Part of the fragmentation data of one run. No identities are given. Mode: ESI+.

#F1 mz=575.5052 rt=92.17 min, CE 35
mz=557.354, rel=100.0
mz=263.281, rel=39.8
mz=238.958, rel=22.7
mz=301.275, rel=18.8
mz=531.433, rel=18.3
mz=501.390, rel=16.6
mz=319.364, rel=16.6
mz=445.067, rel=16.3
mz=487.421, rel=14.8
mz=558.478, rel=13.0
mz=517.528, rel=11.5
mz=432.494, rel=11.2
mz=433.274, rel=10.6
mz=427.984, rel=10.5

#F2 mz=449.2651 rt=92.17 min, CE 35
mz=431.328, rel=100.0
mz=430.687, rel=40.1
mz=391.276, rel=24.9
mz=337.348, rel=20.7
mz=389.327, rel=20.5
mz=413.044, rel=9.1
mz=403.270, rel=7.0
mz=375.294, rel=6.5
mz=345.300, rel=6.0
mz=361.328, rel=5.9
mz=381.370, rel=5.6
mz=347.350, rel=5.4
mz=440.928, rel=5.4
mz=277.209, rel=5.3

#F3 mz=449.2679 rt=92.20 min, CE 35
mz=431.371, rel=100.0
mz=337.392, rel=21.8
mz=430.245, rel=13.4
mz=391.369, rel=11.3
mz=389.182, rel=8.9
mz=403.294, rel=8.8
mz=413.436, rel=8.4
mz=277.273, rel=8.4
mz=417.342, rel=7.0
mz=381.300, rel=6.7
mz=421.386, rel=5.7
mz=375.130, rel=5.6
mz=317.214, rel=5.2
mz=405.404, rel=5.1

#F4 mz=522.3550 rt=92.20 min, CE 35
mz=504.672, rel=100.0
mz=184.027, rel=61.6
mz=337.321, rel=7.6
mz=339.256, rel=2.7
mz=491.481, rel=2.1
mz=513.564, rel=2.0

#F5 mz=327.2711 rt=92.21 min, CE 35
mz=309.264, rel=100.0
mz=310.251, rel=93.6
mz=213.100, rel=12.2
mz=249.188, rel=9.4
mz=128.953, rel=8.0
mz=281.201, rel=6.8
mz=282.320, rel=6.8
mz=227.119, rel=6.7
mz=143.005, rel=6.4
mz=154.977, rel=6.1
mz=250.278, rel=5.9
mz=130.999, rel=5.1
mz=291.302, rel=5.0
mz=214.108, rel=4.5

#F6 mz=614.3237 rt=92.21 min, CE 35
mz=595.482, rel=100.0
mz=357.207, rel=83.2
mz=596.555, rel=82.2
mz=568.387, rel=43.1
mz=356.202, rel=37.0
mz=358.291, rel=34.1
mz=359.055, rel=26.1
mz=549.772, rel=24.7
mz=355.146, rel=23.0
mz=323.100, rel=22.7
mz=578.118, rel=21.8
mz=283.335, rel=19.7
mz=569.540, rel=19.6
mz=268.906, rel=18.5

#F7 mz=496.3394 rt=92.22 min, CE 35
mz=478.442, rel=100.0
mz=184.108, rel=32.1
mz=479.100, rel=3.5
mz=450.437, rel=3.2
mz=487.489, rel=2.8
mz=407.437, rel=2.2
mz=479.761, rel=2.2
mz=464.482, rel=2.0

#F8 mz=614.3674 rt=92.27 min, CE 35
mz=595.439, rel=100.0
mz=596.579, rel=94.6
mz=358.136, rel=75.6
mz=357.143, rel=72.4
mz=568.447, rel=55.2
mz=567.552, rel=46.8
mz=359.280, rel=33.5
mz=553.653, rel=31.5
mz=282.292, rel=29.2
mz=356.340, rel=27.0
mz=545.581, rel=26.4
mz=597.532, rel=26.2
mz=475.401, rel=25.1
mz=371.207, rel=25.0

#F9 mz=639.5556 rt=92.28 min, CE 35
mz=621.639, rel=100.0
mz=389.241, rel=88.2
mz=620.984, rel=73.8
mz=406.966, rel=70.1
mz=387.283, rel=30.5
mz=611.630, rel=25.6
mz=579.469, rel=20.2
mz=467.550, rel=12.2
mz=550.598, rel=12.1
mz=565.673, rel=10.0
mz=509.446, rel=10.0
mz=603.221, rel=9.3
mz=593.788, rel=8.3
mz=622.657, rel=8.3

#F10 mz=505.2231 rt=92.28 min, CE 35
mz=487.301, rel=100.0
mz=383.234, rel=48.0
mz=263.182, rel=25.8
mz=486.345, rel=24.5
mz=447.358, rel=19.7
mz=488.342, rel=18.4
mz=399.189, rel=18.1
mz=245.022, rel=17.5
mz=369.253, rel=15.0
mz=223.223, rel=11.6
mz=445.385, rel=10.4
mz=401.393, rel=9.6
mz=446.420, rel=9.4
mz=473.653, rel=8.6

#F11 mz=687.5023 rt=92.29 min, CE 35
mz=670.573, rel=100.0
mz=669.537, rel=81.6
mz=651.577, rel=54.1
mz=431.465, rel=42.4
mz=599.459, rel=32.6
mz=430.321, rel=30.1
mz=668.883, rel=28.5
mz=627.874, rel=28.0
mz=657.667, rel=27.5
mz=357.185, rel=27.1
mz=628.713, rel=25.5
mz=642.011, rel=25.1
mz=647.659, rel=24.7
mz=367.209, rel=21.7

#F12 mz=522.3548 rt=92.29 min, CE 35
mz=504.486, rel=100.0
mz=184.049, rel=47.6
mz=505.329, rel=39.8
mz=503.569, rel=8.7
mz=463.013, rel=2.9

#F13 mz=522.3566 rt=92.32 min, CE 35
mz=504.523, rel=100.0
mz=184.040, rel=56.6
mz=505.236, rel=48.2
mz=503.745, rel=15.4
mz=337.278, rel=6.1
mz=384.795, rel=2.2

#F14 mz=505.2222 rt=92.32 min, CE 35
mz=487.392, rel=100.0
mz=486.740, rel=60.6
mz=383.261, rel=34.1
mz=263.101, rel=31.4
mz=399.202, rel=21.1
mz=488.301, rel=19.9
mz=244.928, rel=19.1
mz=447.407, rel=13.7
mz=223.028, rel=10.3
mz=215.116, rel=9.9
mz=417.358, rel=9.9
mz=265.250, rel=9.7
mz=337.189, rel=9.1
mz=473.283, rel=8.4

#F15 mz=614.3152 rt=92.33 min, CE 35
mz=595.425, rel=100.0
mz=358.084, rel=95.5
mz=596.491, rel=69.1
mz=357.096, rel=60.5
mz=359.078, rel=33.6
mz=597.515, rel=32.0
mz=568.416, rel=30.2
mz=356.160, rel=26.4
mz=549.489, rel=23.7
mz=569.442, rel=22.4
mz=525.305, rel=18.4
mz=425.438, rel=18.3
mz=567.615, rel=18.2
mz=481.442, rel=17.5

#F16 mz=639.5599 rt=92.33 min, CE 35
mz=621.512, rel=100.0
mz=389.343, rel=99.0
mz=406.905, rel=44.6
mz=620.808, rel=34.4
mz=371.425, rel=19.9
mz=611.601, rel=19.0
mz=387.361, rel=16.1
mz=565.965, rel=15.2
mz=603.493, rel=13.9
mz=607.514, rel=12.4
mz=369.232, rel=12.4
mz=579.653, rel=12.1
mz=551.485, rel=11.6
mz=623.242, rel=9.8

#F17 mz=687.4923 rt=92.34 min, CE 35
mz=669.560, rel=100.0
mz=668.724, rel=91.2
mz=431.231, rel=77.2
mz=341.116, rel=68.2
mz=342.284, rel=52.3
mz=505.319, rel=51.4
mz=430.198, rel=48.5
mz=627.643, rel=45.5
mz=643.647, rel=40.9
mz=343.223, rel=39.8
mz=252.881, rel=37.9
mz=429.137, rel=37.4
mz=556.504, rel=37.1
mz=367.415, rel=36.0

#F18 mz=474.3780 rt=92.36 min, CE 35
mz=456.441, rel=100.0
mz=236.218, rel=11.8

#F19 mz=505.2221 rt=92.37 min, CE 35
mz=487.331, rel=100.0
mz=383.207, rel=36.5
mz=486.517, rel=27.3
mz=399.149, rel=25.8
mz=245.019, rel=21.2
mz=447.374, rel=20.5
mz=488.288, rel=20.4
mz=473.496, rel=17.0
mz=263.158, rel=14.3
mz=445.462, rel=13.2
mz=431.152, rel=12.0
mz=381.207, rel=11.7
mz=223.204, rel=9.5
mz=337.340, rel=9.1

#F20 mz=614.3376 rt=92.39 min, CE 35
mz=596.391, rel=100.0
mz=595.491, rel=59.7
mz=357.118, rel=45.9
mz=358.126, rel=26.2
mz=359.134, rel=22.9
mz=568.325, rel=18.3
mz=545.541, rel=18.0
mz=555.492, rel=17.1
mz=597.407, rel=16.3
mz=355.202, rel=15.1
mz=553.038, rel=14.9
mz=581.536, rel=14.2
mz=283.243, rel=13.9
mz=525.841, rel=13.2

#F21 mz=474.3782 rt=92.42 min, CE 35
mz=456.481, rel=100.0
mz=236.146, rel=10.1

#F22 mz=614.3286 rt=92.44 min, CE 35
mz=596.484, rel=100.0
mz=357.111, rel=76.2
mz=595.455, rel=69.2
mz=539.416, rel=38.9
mz=359.295, rel=35.8
mz=579.499, rel=31.8
mz=356.282, rel=27.6
mz=358.668, rel=26.8
mz=570.376, rel=26.0
mz=357.905, rel=23.2
mz=553.327, rel=21.9
mz=567.590, rel=19.6
mz=568.364, rel=18.6
mz=555.753, rel=17.3

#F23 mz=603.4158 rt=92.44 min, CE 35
mz=409.304, rel=100.0
mz=585.536, rel=5.0
mz=584.681, rel=2.0

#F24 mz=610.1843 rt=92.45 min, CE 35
mz=355.122, rel=100.0
mz=267.002, rel=16.1
mz=281.144, rel=9.7
mz=591.500, rel=9.3
mz=221.069, rel=6.6
mz=550.432, rel=4.6
mz=371.029, rel=4.6
mz=549.397, rel=4.3
mz=592.571, rel=3.2
mz=579.419, rel=3.2
mz=284.868, rel=3.1
mz=577.049, rel=2.9
mz=251.053, rel=2.6
mz=578.469, rel=2.5

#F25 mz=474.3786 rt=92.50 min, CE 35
mz=456.454, rel=100.0
mz=236.263, rel=9.7

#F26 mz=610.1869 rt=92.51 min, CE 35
mz=355.114, rel=100.0
mz=267.073, rel=17.5
mz=549.347, rel=9.7
mz=281.101, rel=9.4
mz=591.436, rel=7.8
mz=579.398, rel=7.8
mz=221.031, rel=5.9
mz=370.899, rel=4.8
mz=415.100, rel=4.7
mz=592.307, rel=4.5
mz=580.489, rel=3.5
mz=284.984, rel=3.4
mz=550.339, rel=2.8
mz=576.915, rel=2.5

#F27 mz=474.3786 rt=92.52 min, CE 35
mz=456.479, rel=100.0
mz=457.477, rel=40.5
mz=236.174, rel=11.2

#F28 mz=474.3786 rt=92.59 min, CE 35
mz=456.484, rel=100.0
mz=457.527, rel=39.8
mz=236.159, rel=11.7

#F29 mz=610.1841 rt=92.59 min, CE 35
mz=355.082, rel=100.0
mz=267.091, rel=17.6
mz=549.351, rel=13.4
mz=281.076, rel=10.3
mz=579.481, rel=10.1
mz=591.394, rel=9.5
mz=550.535, rel=6.6
mz=221.154, rel=6.1
mz=371.031, rel=4.8
mz=580.430, rel=4.3
mz=592.531, rel=4.2
mz=284.936, rel=3.4
mz=578.803, rel=3.3
mz=551.469, rel=2.5

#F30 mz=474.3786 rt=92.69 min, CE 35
mz=456.493, rel=100.0
mz=457.489, rel=41.3
mz=236.196, rel=12.5

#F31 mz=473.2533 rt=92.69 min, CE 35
mz=296.312, rel=100.0
mz=340.266, rel=97.6
mz=314.275, rel=94.7
mz=315.367, rel=83.6
mz=455.295, rel=83.3
mz=193.186, rel=82.6
mz=273.159, rel=81.8
mz=381.323, rel=77.7
mz=339.281, rel=77.5
mz=245.117, rel=77.3
mz=311.251, rel=69.0
mz=297.293, rel=67.9
mz=363.380, rel=62.0
mz=287.249, rel=57.8

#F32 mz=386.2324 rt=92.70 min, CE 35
mz=284.218, rel=100.0
mz=326.313, rel=57.4
mz=344.301, rel=45.2
mz=216.267, rel=9.4
mz=302.288, rel=7.5
mz=258.251, rel=6.6
mz=218.239, rel=5.7
mz=242.218, rel=3.1
mz=368.374, rel=2.9

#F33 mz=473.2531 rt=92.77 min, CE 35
mz=193.155, rel=100.0
mz=296.277, rel=90.0
mz=340.258, rel=84.7
mz=314.189, rel=79.5
mz=315.336, rel=77.0
mz=381.350, rel=77.0
mz=286.222, rel=73.1
mz=245.141, rel=71.3
mz=273.160, rel=66.7
mz=297.225, rel=66.0
mz=311.247, rel=64.6
mz=339.353, rel=63.9
mz=353.339, rel=61.5
mz=227.108, rel=56.5

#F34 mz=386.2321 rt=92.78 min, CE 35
mz=284.224, rel=100.0
mz=326.261, rel=55.3
mz=344.286, rel=43.8
mz=216.258, rel=9.9
mz=258.287, rel=8.4
mz=302.265, rel=7.4
mz=218.231, rel=5.8
mz=368.249, rel=3.0
mz=242.159, rel=2.7

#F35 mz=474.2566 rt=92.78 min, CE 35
mz=456.500, rel=100.0
mz=236.196, rel=10.5

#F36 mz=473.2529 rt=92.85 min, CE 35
mz=340.272, rel=100.0
mz=381.392, rel=92.5
mz=314.258, rel=91.2
mz=339.262, rel=91.1
mz=296.152, rel=91.0
mz=193.090, rel=86.5
mz=315.320, rel=80.4
mz=245.177, rel=75.1
mz=273.209, rel=73.7
mz=311.294, rel=70.8
mz=367.322, rel=67.2
mz=286.187, rel=56.2
mz=247.105, rel=55.6
mz=248.101, rel=54.8

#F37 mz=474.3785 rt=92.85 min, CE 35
mz=456.430, rel=100.0
mz=236.191, rel=10.1

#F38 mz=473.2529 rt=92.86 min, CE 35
mz=456.463, rel=100.0
mz=236.184, rel=11.2
mz=193.117, rel=2.3
mz=296.228, rel=2.2
mz=340.276, rel=2.1

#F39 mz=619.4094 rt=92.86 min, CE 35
mz=409.309, rel=100.0
mz=425.417, rel=80.2
mz=601.524, rel=72.4
mz=410.434, rel=72.2
mz=600.741, rel=45.8
mz=587.529, rel=26.4
mz=559.544, rel=17.3
mz=411.377, rel=12.5
mz=583.687, rel=9.6
mz=288.165, rel=9.6
mz=423.651, rel=9.4
mz=531.551, rel=8.8
mz=576.598, rel=8.4
mz=533.432, rel=7.6

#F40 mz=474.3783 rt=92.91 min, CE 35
mz=456.450, rel=100.0
mz=236.098, rel=10.5

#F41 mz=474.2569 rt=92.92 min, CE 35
mz=456.470, rel=100.0
mz=236.278, rel=10.8
mz=296.289, rel=2.9
mz=273.266, rel=2.8
mz=193.121, rel=2.6
mz=340.374, rel=2.5
mz=245.227, rel=2.3

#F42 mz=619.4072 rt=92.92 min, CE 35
mz=410.372, rel=100.0
mz=409.267, rel=89.4
mz=425.448, rel=89.3
mz=601.455, rel=69.5
mz=600.568, rel=32.4
mz=424.408, rel=29.0
mz=411.392, rel=21.9
mz=576.609, rel=20.6
mz=583.524, rel=18.4
mz=587.627, rel=16.1
mz=586.582, rel=12.7
mz=559.441, rel=9.7
mz=573.606, rel=9.5
mz=466.425, rel=7.4

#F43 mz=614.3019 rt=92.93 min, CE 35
mz=357.068, rel=100.0
mz=358.149, rel=73.8
mz=595.677, rel=67.7
mz=596.498, rel=65.7
mz=356.216, rel=50.3
mz=359.242, rel=49.0
mz=355.220, rel=38.0
mz=597.275, rel=27.8
mz=553.420, rel=23.1
mz=350.919, rel=17.8
mz=577.615, rel=17.6
mz=569.436, rel=17.5
mz=525.714, rel=15.9
mz=417.306, rel=15.9

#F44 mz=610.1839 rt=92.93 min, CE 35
mz=355.118, rel=100.0
mz=356.213, rel=29.9
mz=267.038, rel=13.3
mz=281.051, rel=10.4
mz=370.996, rel=4.8
mz=268.034, rel=4.6
mz=221.084, rel=4.5
mz=593.314, rel=4.0
mz=551.405, rel=3.3
mz=592.419, rel=3.0
mz=415.077, rel=2.5
mz=550.625, rel=2.2
mz=372.010, rel=2.0
mz=285.182, rel=2.0

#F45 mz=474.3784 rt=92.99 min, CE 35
mz=456.499, rel=100.0
mz=236.160, rel=11.9

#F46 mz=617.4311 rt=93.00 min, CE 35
mz=409.359, rel=100.0
mz=423.368, rel=28.5
mz=599.624, rel=16.4
mz=575.676, rel=13.3
mz=288.287, rel=9.5
mz=465.343, rel=7.6
mz=585.532, rel=5.8
mz=589.530, rel=5.3
mz=600.573, rel=4.5
mz=392.354, rel=4.5
mz=449.430, rel=3.0
mz=571.110, rel=2.9
mz=391.376, rel=2.5
mz=353.010, rel=2.5

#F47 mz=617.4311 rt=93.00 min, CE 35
mz=410.378, rel=100.0
mz=409.309, rel=74.7
mz=601.460, rel=53.1
mz=425.326, rel=52.9
mz=424.458, rel=40.9
mz=600.456, rel=18.4
mz=576.551, rel=16.2
mz=423.389, rel=15.5
mz=411.416, rel=13.6
mz=587.635, rel=9.8
mz=590.585, rel=9.4
mz=583.486, rel=9.2
mz=586.628, rel=8.7
mz=465.390, rel=6.7

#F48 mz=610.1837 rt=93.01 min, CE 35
mz=355.096, rel=100.0
mz=266.967, rel=16.8
mz=281.092, rel=9.1
mz=370.967, rel=4.9
mz=221.115, rel=4.8
mz=285.024, rel=4.8
mz=592.616, rel=4.2
mz=591.391, rel=4.0
mz=577.081, rel=3.5
mz=415.066, rel=2.5
mz=549.385, rel=2.1
mz=251.035, rel=2.1
mz=579.361, rel=2.1

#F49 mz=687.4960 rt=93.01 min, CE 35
mz=669.423, rel=100.0
mz=432.161, rel=26.4
mz=641.609, rel=18.2
mz=342.173, rel=18.2
mz=668.697, rel=16.9
mz=613.292, rel=15.1
mz=512.882, rel=13.8
mz=428.986, rel=11.7
mz=651.289, rel=10.1
mz=670.309, rel=9.1
mz=505.091, rel=9.0
mz=343.208, rel=7.8
mz=546.259, rel=7.7
mz=557.482, rel=7.5

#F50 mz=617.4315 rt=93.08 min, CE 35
mz=409.300, rel=100.0
mz=423.371, rel=38.9
mz=575.570, rel=17.5
mz=599.535, rel=13.4
mz=288.292, rel=12.6
mz=465.540, rel=7.3
mz=589.603, rel=5.7
mz=585.649, rel=5.6
mz=598.694, rel=4.5
mz=392.330, rel=4.3
mz=307.230, rel=3.8
mz=600.537, rel=3.6
mz=391.369, rel=3.5
mz=558.477, rel=3.0

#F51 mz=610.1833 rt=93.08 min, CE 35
mz=355.177, rel=100.0
mz=267.030, rel=21.4
mz=281.126, rel=12.2
mz=371.064, rel=6.6
mz=221.006, rel=6.4
mz=591.497, rel=4.5
mz=592.434, rel=4.2
mz=285.068, rel=4.0
mz=415.059, rel=3.7
mz=251.103, rel=3.3
mz=549.447, rel=2.6
mz=298.695, rel=2.2
mz=576.858, rel=2.1

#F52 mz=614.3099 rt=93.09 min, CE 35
mz=357.126, rel=100.0
mz=596.511, rel=85.6
mz=595.445, rel=71.2
mz=356.185, rel=70.7
mz=358.151, rel=62.9
mz=359.139, rel=44.0
mz=597.553, rel=39.1
mz=354.971, rel=29.1
mz=269.067, rel=24.8
mz=307.338, rel=22.3
mz=525.215, rel=18.8
mz=586.365, rel=17.5
mz=578.032, rel=16.6
mz=554.377, rel=16.2

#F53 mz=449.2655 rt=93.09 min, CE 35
mz=431.322, rel=100.0
mz=389.340, rel=19.6
mz=391.294, rel=18.6
mz=337.210, rel=17.3
mz=403.386, rel=13.8
mz=361.250, rel=10.2
mz=417.164, rel=8.7
mz=413.449, rel=7.3
mz=432.514, rel=6.3
mz=362.399, rel=5.9
mz=319.359, rel=5.8
mz=421.334, rel=5.8
mz=381.158, rel=5.7
mz=440.654, rel=4.8

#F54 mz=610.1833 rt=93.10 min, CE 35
mz=355.090, rel=100.0
mz=356.196, rel=28.7
mz=267.003, rel=15.3
mz=281.095, rel=8.9
mz=221.115, rel=5.0
mz=268.028, rel=4.6
mz=371.052, rel=4.5
mz=592.561, rel=4.0
mz=593.487, rel=3.6
mz=551.286, rel=3.0
mz=284.888, rel=2.8

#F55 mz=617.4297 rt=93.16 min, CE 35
mz=409.323, rel=100.0
mz=423.388, rel=48.2
mz=599.557, rel=22.9
mz=575.636, rel=20.1
mz=288.232, rel=19.4
mz=465.566, rel=10.7
mz=589.632, rel=7.2
mz=585.608, rel=7.2
mz=598.585, rel=6.7
mz=339.274, rel=5.3
mz=557.435, rel=5.0
mz=432.459, rel=4.5
mz=502.274, rel=4.5
mz=600.605, rel=4.4

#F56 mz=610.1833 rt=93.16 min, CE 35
mz=355.154, rel=100.0
mz=267.123, rel=16.7
mz=281.072, rel=11.6
mz=221.126, rel=5.1
mz=591.595, rel=5.1
mz=577.060, rel=4.5
mz=370.994, rel=4.4
mz=284.963, rel=3.5
mz=593.154, rel=2.4
mz=251.053, rel=2.1

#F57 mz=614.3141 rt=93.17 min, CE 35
mz=357.207, rel=100.0
mz=358.117, rel=98.3
mz=356.123, rel=86.2
mz=595.454, rel=55.9
mz=359.097, rel=54.1
mz=596.560, rel=50.6
mz=268.949, rel=37.6
mz=355.130, rel=33.9
mz=597.368, rel=23.4
mz=281.135, rel=22.4
mz=425.440, rel=20.6
mz=540.253, rel=20.4
mz=267.076, rel=19.2
mz=568.399, rel=18.4

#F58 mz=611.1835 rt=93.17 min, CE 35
mz=355.087, rel=100.0
mz=356.159, rel=30.2
mz=267.020, rel=14.6
mz=281.152, rel=10.1
mz=221.143, rel=5.4
mz=371.113, rel=4.6
mz=268.124, rel=4.3
mz=592.664, rel=3.5
mz=284.935, rel=3.3
mz=577.077, rel=2.5
mz=593.540, rel=2.4

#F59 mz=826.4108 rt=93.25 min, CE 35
mz=808.526, rel=100.0
mz=568.458, rel=49.2
mz=807.718, rel=28.8
mz=733.551, rel=7.3
mz=764.718, rel=6.1
mz=697.190, rel=5.7
mz=705.468, rel=5.1
mz=789.679, rel=5.0
mz=388.430, rel=4.9
mz=516.501, rel=4.9
mz=493.422, rel=4.2
mz=499.489, rel=4.1
mz=532.375, rel=4.0
mz=780.491, rel=3.9

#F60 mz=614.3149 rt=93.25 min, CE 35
mz=357.157, rel=100.0
mz=358.114, rel=81.5
mz=596.552, rel=73.8
mz=356.067, rel=68.8
mz=597.460, rel=65.1
mz=595.572, rel=60.7
mz=227.260, rel=55.9
mz=354.973, rel=33.0
mz=359.068, rel=31.3
mz=453.034, rel=20.7
mz=585.379, rel=18.6
mz=405.275, rel=17.7
mz=269.129, rel=16.9
mz=581.324, rel=15.5

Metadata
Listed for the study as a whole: Petroselinum crispum, blank sample
Mass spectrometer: LTQ-FT (Thermo Fisher Scientific)
This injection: cultivar: Paramount; treatment: cultivation shelf grown, 34S labeled; organism: Petroselinum crispum; tissue: root
Study: LC-MS analysis of parsley
Accession: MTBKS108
